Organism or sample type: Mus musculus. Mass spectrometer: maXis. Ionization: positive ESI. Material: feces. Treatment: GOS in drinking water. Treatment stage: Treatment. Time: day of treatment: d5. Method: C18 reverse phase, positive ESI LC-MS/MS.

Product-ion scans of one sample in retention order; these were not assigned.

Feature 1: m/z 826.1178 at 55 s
188.071:52 189.075:6 203.053:5 205.097:13 622.028:100 623.029:22 644.004:4

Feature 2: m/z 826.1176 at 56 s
188.071:34 189.074:7 203.054:5 205.098:18 622.028:100 623.031:13 644.013:6

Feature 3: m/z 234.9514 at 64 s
94.072:14 103.061:20 113.057:20 121.065:24 135.030:14 153.076:15 156.890:14 189.080:13 191.155:14 198.931:28 204.944:14 216.939:52 217.942:16 234.949:100

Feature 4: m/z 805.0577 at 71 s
118.881:21 183.098:48 184.035:46 184.100:15 186.074:14 412.038:13 413.128:14 494.297:17 571.708:14 644.011:100 645.007:16 646.038:14 651.522:14 696.903:14

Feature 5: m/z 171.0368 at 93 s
89.038:22 105.031:17 116.048:62 117.032:14 127.052:16 132.043:15 133.052:70 134.057:19 142.984:14 144.046:63 145.045:19 152.954:17 161.048:76 162.055:100

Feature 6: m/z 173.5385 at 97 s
97.971:12 113.963:22 116.051:46 116.927:11 117.034:11 122.017:11 133.054:23 134.058:18 144.042:27 146.059:16 156.961:29 160.038:14 161.044:23 162.055:100

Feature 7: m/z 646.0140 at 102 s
120.098:9 344.974:13 387.415:9 404.671:10 405.947:11 423.345:9 455.112:11 470.369:9 473.933:11 512.706:11 517.366:9 543.234:10 644.007:100 644.077:13

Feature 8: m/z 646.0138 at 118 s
186.077:12 270.101:12 341.013:12 390.430:14 402.235:13 412.393:15 478.818:13 494.505:13 512.926:15 519.412:12 530.667:12 538.186:15 547.142:12 644.009:100

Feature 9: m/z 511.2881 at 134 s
112.114:19 129.137:35 130.141:21 155.025:27 155.118:23 247.002:18 254.104:18 366.132:20 368.148:19 438.211:19 461.393:18 494.260:40 495.281:19 511.290:100

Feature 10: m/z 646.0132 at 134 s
186.071:10 187.104:10 191.070:11 249.091:10 252.933:10 266.080:10 328.170:10 469.231:10 479.123:11 483.130:10 503.341:10 565.503:11 644.008:100 644.137:11

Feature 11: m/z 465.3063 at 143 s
100.075:37 101.072:12 124.085:16 130.085:35 171.149:48 184.067:12 189.060:12 220.128:14 275.700:14 299.239:13 328.048:12 349.210:17 446.871:13 465.305:100

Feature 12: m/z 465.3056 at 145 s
100.074:38 129.097:21 130.086:56 171.152:41 191.092:25 201.159:22 213.052:17 220.139:18 229.160:24 244.060:100 245.064:33 352.395:17 448.286:17 465.306:68

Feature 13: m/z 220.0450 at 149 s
117.056:24 128.048:38 129.053:14 134.059:16 145.052:15 146.059:100 174.985:15 180.936:12 184.004:39 184.028:14 194.940:13 196.012:12 202.019:63 212.953:14

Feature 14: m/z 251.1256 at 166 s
103.070:13 105.072:21 110.070:21 115.957:15 131.054:13 140.971:13 145.019:13 152.125:12 165.051:13 170.011:13 171.115:26 198.931:100 216.942:20 234.948:82

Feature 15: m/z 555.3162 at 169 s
100.075:73 155.115:19 159.113:21 171.148:15 213.120:16 216.123:20 217.117:21 225.089:19 302.120:16 421.213:18 439.224:16 537.304:100 538.309:20 555.315:64

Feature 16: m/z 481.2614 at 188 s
110.072:10 113.071:7 145.026:8 156.078:6 159.093:7 177.055:12 194.115:7 197.126:6 200.137:6 257.102:6 309.083:6 379.029:6 424.188:6 481.263:100

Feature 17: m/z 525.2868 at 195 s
86.094:6 101.072:6 116.069:11 120.082:7 140.071:8 163.049:6 167.087:6 187.069:6 206.083:6 211.147:8 213.125:6 217.127:7 279.139:6 525.286:100

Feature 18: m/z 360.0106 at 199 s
105.073:14 116.077:19 145.069:19 171.118:16 215.071:14 229.069:19 245.100:27 254.092:14 255.113:15 258.123:14 289.162:100 290.165:30 308.111:17 349.156:16

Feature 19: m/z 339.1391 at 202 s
116.071:47 120.084:41 131.047:54 136.005:42 172.028:57 179.075:49 180.081:42 184.029:38 208.049:38 228.103:100 236.104:36 244.099:41 245.105:42 253.087:39

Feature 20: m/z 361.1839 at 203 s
120.081:5 133.026:11 136.072:5 137.041:5 137.061:6 157.075:5 173.077:9 186.124:5 201.060:5 206.068:5 289.112:5 289.162:100 290.164:9 361.185:42

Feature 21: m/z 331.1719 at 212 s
93.073:4 116.108:6 144.080:6 145.096:7 155.082:5 173.126:4 201.110:5 202.112:5 211.076:5 247.073:4 259.151:100 260.156:15 331.172:56

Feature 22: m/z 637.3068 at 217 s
116.072:65 120.079:13 216.088:27 236.109:20 251.135:13 263.140:95 329.170:100 330.173:17 331.078:17 339.159:14 341.169:14 346.200:15 357.166:82 504.246:13

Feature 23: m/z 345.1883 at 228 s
273.168:100 274.170:13 345.188:67

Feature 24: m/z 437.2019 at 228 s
110.070:8 181.053:14 233.078:9 293.081:10 318.049:11 349.072:15 350.080:7 378.095:100 379.098:29 380.112:13 420.141:33 421.148:11 435.197:11 437.203:66

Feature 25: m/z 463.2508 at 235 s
107.090:8 110.069:13 150.060:15 151.070:9 159.091:7 245.122:7 256.098:8 391.231:94 392.235:24 393.232:9 445.259:8 450.176:20 451.171:10 463.251:100

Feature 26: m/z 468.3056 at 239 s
110.072:100 111.074:11 135.084:11 138.068:12 156.077:97 157.079:20 171.101:12 344.159:12 345.169:15 449.156:11 465.195:12 466.200:19 466.288:13 468.302:69

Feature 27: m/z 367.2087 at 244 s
84.080:17 122.101:16 132.082:18 149.062:15 156.081:18 159.129:16 162.017:19 168.105:18 193.128:14 219.072:19 235.175:15 241.074:24 365.192:15 367.208:100

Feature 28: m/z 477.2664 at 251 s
116.071:5 259.078:4 333.171:8 334.178:6 351.182:15 352.187:11 369.062:4 369.197:8 387.068:8 405.245:92 406.246:23 407.252:5 419.265:6 477.265:100

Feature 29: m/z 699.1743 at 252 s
180.101:17 182.093:14 188.071:16 191.070:19 205.043:17 229.150:15 237.130:17 369.064:100 370.068:17 387.074:74 388.077:16 394.186:14 425.223:16 695.444:16

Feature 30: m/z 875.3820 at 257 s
115.088:11 123.044:6 147.111:6 209.136:8 318.210:8 436.223:6 449.197:6 587.198:7 589.074:5 617.247:5 658.252:7 750.240:6 873.372:5 875.382:100

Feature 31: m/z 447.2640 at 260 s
116.073:5 136.061:6 137.044:8 159.118:5 187.148:5 213.165:5 293.216:5 331.154:6 351.184:6 375.234:100 376.239:25 377.242:4 445.262:6 447.259:80

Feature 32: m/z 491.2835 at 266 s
351.182:6 361.215:6 369.193:8 419.261:100 420.264:20 421.266:6 489.313:9 491.282:94

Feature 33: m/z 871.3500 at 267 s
167.072:5 175.121:5 251.196:5 291.119:6 293.145:5 326.110:6 326.196:5 367.120:6 652.304:5 671.261:6 704.714:6 747.722:5 869.337:18 871.351:100

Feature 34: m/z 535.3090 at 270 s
209.046:3 222.160:3 295.095:3 319.097:3 337.134:3 411.217:5 463.288:67 464.290:16 465.294:6 470.214:3 479.344:3 533.348:8 533.379:7 535.307:100

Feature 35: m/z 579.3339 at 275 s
120.042:4 137.045:7 161.134:6 223.131:4 313.166:5 389.205:4 497.282:5 507.314:37 508.315:17 509.318:6 521.323:4 563.346:4 577.300:4 579.335:100

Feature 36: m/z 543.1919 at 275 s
121.103:54 140.106:31 151.073:42 162.089:33 177.055:53 251.174:40 312.152:32 427.212:37 443.310:37 445.225:100 525.184:57 529.404:37 541.302:38 543.189:63

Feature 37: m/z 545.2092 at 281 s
173.132:30 371.217:43 393.206:35 411.218:64 411.291:29 429.230:78 429.301:69 430.301:41 447.241:56 509.186:41 527.196:100 528.200:62 543.303:31 545.208:38

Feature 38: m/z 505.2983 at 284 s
159.115:3 161.131:3 171.116:5 199.148:3 271.059:3 355.260:6 411.255:5 433.277:75 434.279:19 435.287:6 503.295:5 503.332:3 505.299:100

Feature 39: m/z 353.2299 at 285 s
119.087:8 131.087:9 133.099:12 134.107:9 145.101:14 157.104:8 181.048:9 181.100:7 213.130:9 267.089:8 276.237:9 289.210:7 351.216:10 353.229:100

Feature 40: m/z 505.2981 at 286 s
131.090:5 211.146:6 223.145:5 321.255:5 355.261:11 411.248:4 433.275:77 434.276:12 435.284:6 447.244:5 447.290:12 503.291:6 503.330:6 505.299:100

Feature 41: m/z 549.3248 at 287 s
136.075:2 175.120:2 177.056:4 201.160:2 409.250:2 413.299:4 414.200:2 419.266:2 445.200:4 477.303:52 478.306:10 479.313:3 547.369:10 549.324:100

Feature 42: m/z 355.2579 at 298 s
93.072:90 105.071:72 133.102:84 135.119:54 143.085:69 145.099:90 147.115:56 159.118:72 161.134:75 185.133:100 199.149:77 209.135:86 253.160:62 353.229:49

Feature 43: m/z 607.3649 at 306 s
157.071:3 166.089:3 168.102:4 177.057:3 227.148:3 247.099:3 271.145:5 289.158:9 291.161:3 396.672:3 488.283:3 535.344:34 536.348:10 607.364:100

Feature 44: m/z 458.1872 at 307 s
145.102:6 149.094:6 161.135:8 197.137:5 317.177:50 318.184:5 331.129:7 335.189:100 336.193:20 337.193:6 351.182:8 353.199:34 354.204:12 441.265:7

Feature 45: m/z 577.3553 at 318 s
116.069:3 120.082:4 169.137:2 176.108:6 245.163:3 263.138:5 289.190:14 290.194:2 317.186:4 455.310:2 505.334:47 506.337:12 507.340:4 577.354:100

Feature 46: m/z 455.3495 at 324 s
107.084:47 109.101:47 133.098:68 145.103:68 147.118:65 149.133:49 159.118:78 161.134:66 171.116:66 185.132:57 263.080:100 413.264:94 414.271:45 437.338:52

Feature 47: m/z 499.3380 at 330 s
135.113:15 147.116:10 151.116:11 212.814:10 231.138:11 278.175:12 397.253:14 413.249:13 415.275:10 439.320:10 451.299:14 454.145:9 497.320:36 499.338:100

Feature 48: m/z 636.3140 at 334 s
246.038:100 247.041:13 413.266:14 563.374:5 636.312:40

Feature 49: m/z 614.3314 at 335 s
159.114:4 162.055:100 163.059:14 177.059:4 206.045:26 224.054:13 355.262:34 356.267:7

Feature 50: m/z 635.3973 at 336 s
246.037:84 247.043:9 413.265:10 563.376:42 564.380:9 565.386:4 635.396:100

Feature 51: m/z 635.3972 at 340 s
246.037:5 247.041:1 413.260:1 563.376:26 564.379:9 565.382:2 635.397:100

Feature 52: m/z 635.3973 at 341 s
246.037:4 563.376:29 564.380:7 565.386:2 635.397:100

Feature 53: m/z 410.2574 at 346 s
95.084:45 133.099:56 145.103:51 149.134:74 161.129:54 181.097:45 213.162:66 309.259:96 337.247:50 355.263:100 356.277:50 378.333:45 392.240:85 408.240:46

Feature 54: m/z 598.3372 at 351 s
128.047:4 146.060:100 147.064:11 162.054:32 163.057:4 190.050:29 191.053:4 208.060:20 213.165:4 245.151:6 254.203:4 355.262:60 356.266:12

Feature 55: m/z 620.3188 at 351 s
125.992:14 230.043:100 231.044:27 331.953:16 393.968:44 413.266:20 413.974:24 415.978:20 455.985:27 475.992:34 477.988:53 540.006:96 558.015:37 620.318:45

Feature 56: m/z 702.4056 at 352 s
199.181:4 287.176:14 288.176:5 315.170:5 333.181:100 334.184:18 402.240:5 446.262:5 474.257:14 587.348:4

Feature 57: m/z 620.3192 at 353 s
230.043:100 231.046:16 331.953:5 393.970:17 413.265:18 413.975:11 415.974:6 455.986:10 475.993:12 477.986:19 540.005:47 541.006:6 558.016:21 620.317:43

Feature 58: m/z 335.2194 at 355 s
93.058:13 119.084:10 129.068:11 133.071:12 152.992:10 167.036:11 171.102:11 176.049:12 193.056:10 220.144:10 230.930:11 237.094:10 255.099:12 335.217:100

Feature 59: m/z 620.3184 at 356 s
230.043:47 290.929:13 331.953:13 351.960:14 393.970:17 413.976:14 415.971:26 455.985:24 475.992:24 477.988:38 540.006:100 541.006:13 558.016:38 620.318:13

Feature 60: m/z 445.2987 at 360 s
81.071:7 93.073:6 98.978:6 119.087:10 129.070:9 145.099:6 153.099:9 185.132:6 223.142:6 306.277:8 341.237:7 410.768:8 411.286:6 445.302:100

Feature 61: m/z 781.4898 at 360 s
84.042:4 107.088:5 167.136:5 335.224:9 357.282:18 365.954:4 371.263:6 445.301:5 467.313:5 494.801:5 527.686:4 709.466:5 727.106:4 781.489:100

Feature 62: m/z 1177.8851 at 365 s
339.268:9 357.279:100 358.282:30 359.286:4 375.289:18 376.292:5 785.591:10 786.593:5

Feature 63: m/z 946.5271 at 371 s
229.156:56 263.138:99 287.175:63 315.172:100 412.223:79 428.253:75 438.243:56 462.238:93 525.307:63 541.339:55 569.331:51 577.301:69 716.402:78 831.464:48

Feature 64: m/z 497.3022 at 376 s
109.101:46 145.072:41 191.111:43 338.182:42 350.182:41 357.284:41 360.687:40 431.243:50 449.259:91 461.285:53 467.252:40 468.279:43 479.272:42 495.309:100

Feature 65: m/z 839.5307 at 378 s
276.209:7 364.207:8 445.058:7 447.212:7 510.494:7 518.226:7 541.258:7 560.758:7 625.697:7 644.004:11 684.663:7 801.583:7 837.527:7 839.533:100

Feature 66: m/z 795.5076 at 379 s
279.260:4 355.196:3 359.129:4 412.277:4 427.791:3 433.152:4 437.200:4 452.241:3 503.304:4 539.441:3 568.239:3 660.709:4 700.477:4 795.505:100

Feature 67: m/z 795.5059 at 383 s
180.098:11 235.151:7 276.113:7 315.175:9 371.339:7 393.267:7 426.271:7 457.949:7 484.779:7 578.296:8 649.418:7 662.242:7 727.927:7 795.505:100

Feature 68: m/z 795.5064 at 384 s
189.162:14 197.057:14 243.206:14 359.269:13 485.204:13 485.255:13 507.435:16 523.359:13 533.375:13 558.355:14 601.047:13 625.261:16 775.475:15 795.508:100

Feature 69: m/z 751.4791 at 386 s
129.055:10 247.215:11 248.179:11 344.178:10 374.126:10 446.783:9 490.180:10 514.517:11 524.617:9 650.883:10 679.460:39 680.212:9 749.465:28 751.479:100

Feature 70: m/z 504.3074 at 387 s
91.057:22 147.121:25 181.089:22 239.143:21 259.143:36 261.147:20 265.071:21 359.257:22 385.219:25 434.241:24 468.294:63 468.796:75 501.334:24 504.308:100

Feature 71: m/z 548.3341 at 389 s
146.061:11 327.033:7 357.207:8 361.877:8 367.193:7 394.889:7 415.147:7 455.502:7 487.326:12 503.303:9 512.322:61 512.826:34 545.348:11 548.332:100

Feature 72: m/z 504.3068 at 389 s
96.090:15 163.095:15 195.092:16 228.057:18 290.897:16 308.184:16 309.155:16 338.269:16 351.187:16 468.296:70 468.796:51 501.360:22 502.361:16 504.308:100

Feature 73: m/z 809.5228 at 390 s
153.061:1 251.191:1 351.176:1 364.795:1 387.242:1 396.708:1 498.296:1 536.292:1 550.537:1 737.502:10 737.656:1 738.501:3 739.511:1 809.523:100

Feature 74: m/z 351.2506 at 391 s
81.071:8 112.991:7 173.055:7 184.070:7 188.063:7 240.020:8 246.903:7 276.913:7 311.187:8 314.180:8 335.183:9 345.192:9 349.234:13 351.250:100

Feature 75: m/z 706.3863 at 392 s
129.100:11 135.118:10 274.181:10 277.212:14 345.263:10 466.149:11 505.828:10 513.043:14 531.396:10 539.843:11 593.320:12 620.892:10 622.389:10 706.385:100

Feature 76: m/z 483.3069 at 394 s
113.095:14 149.890:19 151.073:22 177.090:15 229.160:17 261.102:17 269.078:16 302.885:16 321.966:14 337.082:17 388.990:15 403.332:14 481.325:46 483.306:100

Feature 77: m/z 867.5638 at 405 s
157.139:1 438.200:1 520.250:1 575.288:1 583.408:1 602.100:1 612.653:2 711.029:1 795.482:1 795.542:3 796.560:2 816.755:1 865.305:2 867.561:100

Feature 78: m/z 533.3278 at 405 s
112.991:13 131.071:11 231.090:12 337.200:18 338.210:12 355.209:20 439.169:22 495.350:11 497.321:39 497.824:21 498.322:13 513.341:13 518.170:12 533.327:100

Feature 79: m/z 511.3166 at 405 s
80.948:10 192.096:10 308.735:11 311.122:11 313.384:10 323.680:10 337.197:15 338.210:14 353.199:10 356.223:9 475.307:19 475.804:25 503.743:11 511.313:100

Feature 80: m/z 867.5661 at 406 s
291.161:1 303.206:1 361.287:1 414.204:1 444.284:1 608.487:1 651.411:1 795.359:1 795.542:5 796.545:2 797.548:1 816.278:1 865.486:1 867.565:100

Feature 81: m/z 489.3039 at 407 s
109.103:16 161.141:13 327.215:16 333.174:13 335.186:14 337.201:17 351.183:35 354.215:16 355.213:18 369.198:29 370.211:13 453.296:25 487.239:23 489.299:100

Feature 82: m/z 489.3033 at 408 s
147.120:12 152.108:12 165.020:14 177.090:10 333.175:25 335.187:12 337.205:16 346.398:11 353.193:20 355.220:14 369.196:15 453.285:15 487.322:11 489.303:100

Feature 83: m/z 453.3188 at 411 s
95.084:8 105.073:5 107.086:10 115.037:28 191.109:6 317.209:6 337.207:8 350.867:6 355.121:5 361.268:8 373.945:5 420.257:6 441.504:6 453.318:100

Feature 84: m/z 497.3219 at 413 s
105.073:6 166.133:6 189.129:5 223.936:5 253.164:5 264.046:5 329.216:5 330.873:5 353.188:5 366.372:6 454.234:5 479.275:6 495.307:12 497.321:100

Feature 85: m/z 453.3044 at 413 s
115.057:9 122.109:9 123.121:9 159.118:13 161.131:14 177.053:9 294.891:11 296.864:9 337.203:11 340.774:9 389.213:10 409.355:9 431.251:10 453.300:100

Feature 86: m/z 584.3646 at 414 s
107.055:6 214.044:7 308.886:5 317.207:9 327.199:6 356.214:7 437.807:6 518.325:5 535.735:6 548.351:46 548.852:12 549.356:19 562.458:7 584.362:100

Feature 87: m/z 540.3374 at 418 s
127.041:8 147.116:13 181.083:9 194.104:8 201.099:9 301.142:24 426.270:8 429.295:10 504.324:82 504.829:37 505.333:14 505.839:10 516.304:8 540.335:100

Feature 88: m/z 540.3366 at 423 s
103.035:5 107.051:5 301.143:13 309.165:5 310.695:6 327.084:5 358.083:6 379.199:5 477.129:5 499.373:7 504.332:10 511.819:5 538.388:5 540.335:100

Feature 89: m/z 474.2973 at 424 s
97.067:11 135.122:10 151.074:10 181.084:9 201.090:12 235.104:10 279.047:9 337.106:10 341.210:20 355.119:13 371.243:20 438.290:25 438.795:22 474.297:100

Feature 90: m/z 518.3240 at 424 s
79.063:8 176.991:9 179.117:7 203.117:7 308.125:7 309.005:8 353.396:8 367.187:7 375.192:7 463.308:7 482.771:9 489.828:9 493.282:8 518.324:100

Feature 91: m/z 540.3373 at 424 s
131.084:11 144.945:14 262.108:11 301.145:13 321.202:12 337.893:15 341.204:14 405.107:11 455.269:12 497.361:57 498.362:36 504.826:13 515.135:11 540.335:100
